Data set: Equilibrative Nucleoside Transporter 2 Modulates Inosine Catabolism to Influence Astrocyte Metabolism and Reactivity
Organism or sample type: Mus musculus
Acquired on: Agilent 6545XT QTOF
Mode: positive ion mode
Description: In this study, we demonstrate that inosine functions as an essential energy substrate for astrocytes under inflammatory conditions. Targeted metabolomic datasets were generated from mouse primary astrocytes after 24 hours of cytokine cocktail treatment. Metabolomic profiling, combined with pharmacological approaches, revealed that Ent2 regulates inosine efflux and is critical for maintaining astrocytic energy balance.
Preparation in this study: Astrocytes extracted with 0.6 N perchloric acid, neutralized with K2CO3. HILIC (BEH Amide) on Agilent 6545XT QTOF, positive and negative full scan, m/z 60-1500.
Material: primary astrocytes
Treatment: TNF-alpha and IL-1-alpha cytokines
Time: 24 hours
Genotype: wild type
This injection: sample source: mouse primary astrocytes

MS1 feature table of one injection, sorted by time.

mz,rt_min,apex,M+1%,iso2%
736.711,3.30,5.7e2,-,-
981.654,3.30,5.6e2,76,-
735.714,3.30,4.1e2,-,-
140.937,3.30,4.0e2,-,-
1031.642,3.30,3.6e2,-,-
918.678,3.30,3.0e2,-,-
1098.600,3.31,7.5e2,54,-
866.706,3.31,7.3e2,-,-
814.722,3.31,6.3e2,53,-
784.702,3.31,4.9e2,-,-
882.678,3.31,4.2e2,-,-
964.681,3.32,1.2e3,-,-
1062.656,3.32,6.8e2,-,-
932.666,3.32,6.6e2,85,53
913.699,3.32,5.1e2,-,-
931.668,3.32,4.6e2,-,-
1010.676,3.32,4.5e2,98,-
962.189,3.32,3.5e2,-,-
980.658,3.32,3.4e2,-,-
1108.652,3.32,3.4e2,-,-
912.699,3.33,5.5e2,-,-
1128.619,3.33,2.5e2,-,-
1156.642,3.33,1.4e3,45,-
826.773,3.33,9.6e2,-,-
825.777,3.33,5.8e2,-,-
1354.589,3.33,3.0e2,-,-
728.797,3.34,9.4e2,-,-
1061.663,3.34,3.9e2,-,-
1258.610,3.34,3.0e2,-,-
1256.614,3.35,6.8e2,-,-
434.867,3.35,3.8e2,-,-
1109.651,3.35,3.4e2,-,-
1254.617,3.36,5.0e2,-,-
632.819,3.36,3.4e2,-,-
1187.659,3.37,3.3e2,-,-
727.801,3.38,5.8e2,-,-
631.823,3.38,3.9e2,-,-
431.873,3.38,7.4e2,-,-
433.871,3.42,3.1e2,-,-
1117.705,3.43,6.0e2,-,-
1021.729,3.43,4.6e2,-,-
1217.682,3.43,3.7e2,-,-
1022.726,3.43,6.7e2,-,-
1118.704,3.45,1.3e3,-,-
1166.695,3.45,3.3e2,-,-
921.755,3.46,7.7e2,-,-
1116.706,3.48,1.2e3,-,-
1167.692,3.48,3.6e2,-,-
632.818,3.48,2.7e2,-,-
1216.681,3.48,8.0e2,-,-
1119.705,3.49,5.0e2,104,-
1314.657,3.52,3.0e2,-,-
1214.682,3.53,6.6e2,60,-
1412.633,3.55,3.3e2,-,-
1218.679,3.59,3.3e2,-,-
140.937,3.66,2.7e2,-,-
906.777,3.68,7.8e2,-,-
1100.732,3.68,3.5e2,-,-
710.824,3.69,8.3e2,-,-
1004.754,3.69,5.6e2,-,-
1102.729,3.69,4.1e2,-,-
1200.707,3.69,3.0e2,-,-
904.779,3.70,9.9e2,-,-
808.801,3.70,8.3e2,-,-
1002.754,3.70,7.7e2,-,-
416.895,3.71,1.1e3,-,-
596.874,3.71,1.1e3,-,-
986.781,3.71,7.0e2,-,-
220.941,3.72,1.4e3,-,-
160.901,3.73,1.4e3,-,-
1038.969,3.73,9.6e2,-,-
1105.000,3.75,8.5e2,-,-
1187.001,3.75,8.0e2,-,-
1089.025,3.77,1.2e3,34,-
1171.028,3.77,9.0e2,-,-
948.981,3.77,1.2e3,-,-
866.978,3.77,1.1e3,-,-
1112.987,3.77,3.0e2,-,-
964.954,3.78,1.2e3,-,-
882.952,3.78,1.2e3,-,-
1046.956,3.78,5.0e2,-,-
778.990,3.78,3.6e2,-,-
734.921,3.79,1.2e3,-,-
808.936,3.79,1.2e3,-,-
390.936,3.79,1.0e3,-,-
816.923,3.79,9.9e2,-,-
890.938,3.79,9.5e2,-,-
898.926,3.79,9.0e2,-,-
824.910,3.79,8.2e2,-,-
906.913,3.79,7.6e2,-,-
374.962,3.79,6.7e2,-,-
668.892,3.80,1.0e3,-,-
750.895,3.80,1.0e3,-,-
742.907,3.80,9.1e2,-,-
660.904,3.80,9.0e2,-,-
758.882,3.80,8.0e2,-,-
220.941,3.80,8.0e2,-,-
676.878,3.80,7.9e2,-,-
922.887,3.80,5.9e2,-,-
204.967,3.80,5.7e2,-,-
242.961,3.80,5.2e2,-,-
512.930,3.80,4.8e2,-,-
466.950,3.80,4.6e2,-,-
564.926,3.80,3.2e2,-,-
586.889,3.81,1.3e3,-,-
496.899,3.81,1.3e3,-,-
146.926,3.81,1.2e3,-,-
578.903,3.81,1.1e3,-,-
398.923,3.81,9.8e2,-,-
504.886,3.81,9.7e2,-,-
594.876,3.81,7.8e2,-,-
326.905,3.81,7.0e2,-,-
766.868,3.81,6.7e2,-,-
774.855,3.81,6.5e2,-,-
528.904,3.81,6.3e2,-,-
692.853,3.81,6.3e2,-,-
318.918,3.81,5.5e2,-,-
684.864,3.81,5.3e2,-,-
708.826,3.81,5.1e2,-,-
422.883,3.81,4.1e2,-,-
482.924,3.81,3.0e2,-,-
234.917,3.82,1.2e3,-,-
512.874,3.82,9.3e2,-,-
602.863,3.82,8.4e2,-,-
414.896,3.82,8.2e2,-,-
446.902,3.82,6.0e2,-,-
544.878,3.82,5.8e2,-,-
610.850,3.82,5.8e2,-,-
626.823,3.82,5.6e2,-,-
430.928,3.82,5.3e2,-,-
84.964,3.82,4.9e2,-,-
618.836,3.82,3.9e2,-,-
536.834,3.82,3.2e2,-,-
340.881,3.82,1.4e3,-,-
430.870,3.82,8.1e2,-,-
528.848,3.82,7.1e2,-,-
266.922,3.82,6.2e2,-,-
462.875,3.82,5.2e2,-,-
406.909,3.82,5.2e2,-,-
470.863,3.82,4.7e2,-,-
348.925,3.82,3.7e2,-,-
454.889,3.82,3.2e2,-,-
348.868,3.83,1.4e3,-,-
282.896,3.83,6.3e2,-,-
520.861,3.83,5.1e2,-,-
544.821,3.83,4.7e2,-,-
486.837,3.83,4.4e2,-,-
356.855,3.83,4.1e2,-,-
364.898,3.83,4.0e2,-,-
274.910,3.83,3.9e2,-,-
342.878,3.83,3.6e2,-,-
298.870,3.83,3.3e2,-,-
364.842,3.84,1.5e3,-,-
96.928,3.84,6.4e2,-,-
446.844,3.84,6.2e2,-,-
375.098,3.84,5.0e2,-,-
470.804,3.84,3.4e2,-,-
478.849,3.84,2.9e2,-,-
250.891,3.85,9.0e2,-,-
290.883,3.85,5.3e2,-,-
462.818,3.85,5.1e2,-,-
454.832,3.85,3.5e2,-,-
404.834,3.86,5.0e2,-,-
478.791,3.86,4.9e2,-,-
502.811,3.86,4.0e2,-,-
380.816,3.87,7.1e2,-,-
306.857,3.87,1.1e3,-,-
420.808,3.87,4.6e2,-,-
428.794,3.87,4.2e2,-,-
510.740,3.87,4.0e2,-,-
266.865,3.88,1.3e3,-,-
372.829,3.88,6.0e2,-,-
486.778,3.88,4.3e2,-,-
502.752,3.88,3.0e2,-,-
322.831,3.89,1.4e3,-,-
388.803,3.89,8.7e2,-,-
444.768,3.89,4.7e2,-,-
324.830,3.89,2.9e2,-,-
526.714,3.90,6.1e2,-,-
227.186,3.90,3.6e2,-,-
284.837,3.90,3.0e2,-,-
404.776,3.91,1.3e3,-,-
338.805,3.91,1.2e3,-,-
542.688,3.91,3.5e2,-,-
340.803,3.92,3.8e2,-,-
298.813,3.92,1.1e3,-,-
96.069,3.92,5.1e2,-,-
406.775,3.92,3.3e2,-,-
356.777,3.92,3.1e2,-,-
420.750,3.94,8.7e2,-,-
162.113,3.94,5.8e2,-,-
460.743,3.94,4.9e2,-,-
422.749,3.94,4.0e2,-,-
300.811,3.94,3.1e2,-,-
95.060,3.95,3.3e2,-,-
476.716,3.96,4.0e2,-,-
241.154,3.97,4.5e2,-,-
191.040,3.97,3.6e2,-,-
170.092,3.98,5.2e2,-,-
260.944,3.98,3.8e2,-,-
438.722,3.98,2.6e2,-,-
244.969,3.99,6.2e2,-,-
88.021,3.99,5.4e2,-,-
108.080,3.99,2.9e2,-,-
147.169,3.99,2.5e2,-,-
156.102,4.00,6.3e2,-,-
222.988,4.00,4.4e2,-,-
239.223,4.00,3.2e2,-,-
81.913,4.00,2.2e2,-,-
56.049,4.01,1.5e3,-,-
69.034,4.01,5.3e2,-,-
366.907,4.01,3.9e2,-,-
227.187,4.01,3.8e2,-,-
207.014,4.01,3.7e2,-,-
109.076,4.01,3.3e2,-,-
382.882,4.01,2.8e2,-,-
101.070,4.02,6.9e2,-,-
85.028,4.02,6.5e2,-,-
132.076,4.02,1.0e3,-,-
134.026,4.02,7.5e2,-,-
147.077,4.02,6.2e2,-,-
103.124,4.02,3.0e2,-,-
136.062,4.03,1.3e3,-,-
101.060,4.04,1.0e3,-,-
104.071,4.04,3.9e2,-,-
90.055,4.04,3.7e2,-,-
274.149,4.04,3.1e2,-,-
184.180,4.05,4.1e2,-,-
433.084,4.06,3.0e2,-,-
286.212,4.07,5.9e2,-,-
299.068,4.09,1.0e3,-,-
426.112,4.09,8.8e2,-,-
455.958,4.10,2.9e2,-,-
352.860,4.10,2.6e2,-,-
240.100,4.11,8.9e2,-,-
387.123,4.11,3.9e2,-,-
62.964,4.11,3.8e2,-,-
399.043,4.12,1.4e3,-,-
322.062,4.12,1.3e3,-,-
252.904,4.12,5.7e2,-,-
794.295,4.12,5.6e2,-,-
383.069,4.12,4.7e2,-,-
306.088,4.12,4.7e2,-,-
71.073,4.12,4.5e2,-,-
268.878,4.12,4.3e2,-,-
60.081,4.12,3.1e2,-,-
384.065,4.12,1.3e3,-,-
336.087,4.12,1.2e3,-,-
403.134,4.12,1.0e3,-,-
441.089,4.12,7.1e2,-,-
262.103,4.12,5.9e2,-,-
522.201,4.12,5.0e2,-,-
561.153,4.12,4.7e2,-,-
321.066,4.12,4.3e2,-,-
199.036,4.13,1.3e3,-,-
214.948,4.13,9.9e2,-,-
80.974,4.13,7.9e2,-,-
344.073,4.14,3.9e2,-,-
276.191,4.19,1.2e3,-,-
169.133,4.20,6.3e2,-,-
100.076,4.20,6.1e2,-,-
102.091,4.20,5.3e2,-,-
244.902,4.20,5.3e2,-,-
129.102,4.21,3.9e2,-,-
200.912,4.21,3.4e2,-,-
201.102,4.21,2.7e2,-,-
124.087,4.22,8.1e2,-,-
228.927,4.22,5.2e2,-,-
429.239,4.22,3.6e2,-,-
91.054,4.22,3.0e2,-,-
269.233,4.22,1.5e3,-,-
195.003,4.22,4.4e2,-,-
239.223,4.22,3.0e2,-,-
186.197,4.23,6.5e2,-,-
261.053,4.25,1.0e3,-,-
204.226,4.25,6.5e2,-,-
576.063,4.25,6.2e2,-,-
210.196,4.25,6.1e2,-,-
79.054,4.25,3.0e2,-,-
463.317,4.26,3.9e2,-,-
291.974,4.27,6.7e2,-,-
276.000,4.27,5.1e2,-,-
256.249,4.27,3.0e2,-,-
296.244,4.27,2.8e2,-,-
223.976,4.27,3.8e2,-,-
96.080,4.28,1.4e3,-,-
556.216,4.28,3.5e2,-,-
332.146,4.28,3.0e2,-,-
128.126,4.29,1.1e3,-,-
95.060,4.29,6.2e2,-,-
167.107,4.29,2.8e2,-,-
354.779,4.30,8.7e2,-,-
77.038,4.30,3.9e2,-,-
239.223,4.30,3.4e2,-,-
99.099,4.31,7.8e2,-,-
227.187,4.31,3.7e2,-,-
176.037,4.32,4.4e2,-,-
405.208,4.32,1.2e3,-,-
322.106,4.32,6.6e2,-,-
90.110,4.32,3.4e2,-,-
314.786,4.33,5.2e2,-,-
370.752,4.33,4.0e2,-,-
219.043,4.33,3.8e2,-,-
438.722,4.33,3.2e2,-,-
365.111,4.33,3.1e2,-,-
460.743,4.33,3.0e2,-,-
436.724,4.34,6.5e2,-,-
356.777,4.34,3.5e2,-,-
199.199,4.35,4.6e2,-,-
113.115,4.36,1.1e3,-,-
588.189,4.37,5.4e2,-,-
165.054,4.37,4.1e2,-,-
381.079,4.39,6.4e2,-,-
143.154,4.41,9.3e2,-,-
172.181,4.42,1.5e3,-,-
103.955,4.42,3.4e2,-,-
476.716,4.42,3.3e2,-,-
422.749,4.42,2.8e2,-,-
98.975,4.42,7.9e2,-,-
73.085,4.43,1.0e3,-,-
75.092,4.46,4.0e2,-,-
200.094,4.47,5.2e2,-,-
112.077,4.47,3.0e2,-,-
79.054,4.47,2.6e2,-,-
290.134,4.47,4.9e2,-,-
215.138,4.48,6.5e2,-,-
483.035,4.48,3.9e2,-,-
88.040,4.48,3.5e2,-,-
348.067,4.49,3.8e2,-,-
499.008,4.49,3.8e2,-,-
260.069,4.50,1.1e3,-,-
262.128,4.50,1.1e3,-,-
481.021,4.50,8.7e2,-,-
296.065,4.50,4.8e2,-,-
496.995,4.51,7.0e2,-,-
292.041,4.51,6.4e2,-,-
170.092,4.51,3.1e2,-,-
518.977,4.52,5.3e2,-,-
241.129,4.52,9.4e2,-,-
446.935,4.53,9.1e2,-,-
207.997,4.53,9.1e2,-,-
414.988,4.53,8.0e2,-,-
452.944,4.53,6.8e2,-,-
263.925,4.53,5.1e2,-,-
131.033,4.53,4.9e2,-,-
637.951,4.53,4.4e2,-,-
653.925,4.53,3.7e2,-,-
247.952,4.53,3.4e2,-,-
484.890,4.53,3.3e2,-,-
430.962,4.54,1.2e3,-,-
468.918,4.54,9.5e2,-,-
229.979,4.54,7.4e2,-,-
100.076,4.54,5.2e2,-,-
57.034,4.54,5.2e2,-,-
113.023,4.54,4.6e2,-,-
429.239,4.54,4.5e2,-,-
296.116,4.54,4.4e2,-,-
192.025,4.54,4.3e2,-,-
129.102,4.55,7.3e2,-,-
153.138,4.55,7.3e2,-,-
177.124,4.55,3.5e2,-,-
78.984,4.55,3.0e2,-,-
301.921,4.56,3.8e2,-,-
152.070,4.56,2.7e2,-,-
112.076,4.57,3.6e2,-,-
139.051,4.57,2.9e2,-,-
103.124,4.57,3.1e2,-,-
109.076,4.58,5.3e2,-,-
157.169,4.58,2.9e2,-,-
298.813,4.59,6.7e2,-,-
162.899,4.59,4.8e2,-,-
282.839,4.59,4.5e2,-,-
338.805,4.59,4.3e2,-,-
83.050,4.59,3.2e2,-,-
75.092,4.60,4.2e2,-,-
99.044,4.61,3.7e2,-,-
115.076,4.61,3.0e2,-,-
82.914,4.62,5.1e2,-,-
209.956,4.64,8.7e2,-,-
140.126,4.64,7.2e2,-,-
74.024,4.64,7.0e2,-,-
347.085,4.64,6.2e2,-,-
440.887,4.64,4.8e2,-,-
386.957,4.64,4.7e2,-,-
233.937,4.64,3.6e2,-,-
215.964,4.65,9.2e2,-,-
88.039,4.65,6.5e2,-,-
402.930,4.65,5.4e2,-,-
249.911,4.65,3.8e2,-,-
121.064,4.65,2.8e2,-,-
95.060,4.66,5.2e2,-,-
198.087,4.67,4.5e2,-,-
93.044,4.67,2.6e2,-,-
181.109,4.68,1.1e3,-,-
210.086,4.68,7.3e2,-,-
239.223,4.68,3.7e2,-,-
184.180,4.69,5.2e2,-,-
111.078,4.69,4.0e2,-,-
162.076,4.70,7.9e2,-,-
55.054,4.70,7.3e2,-,-
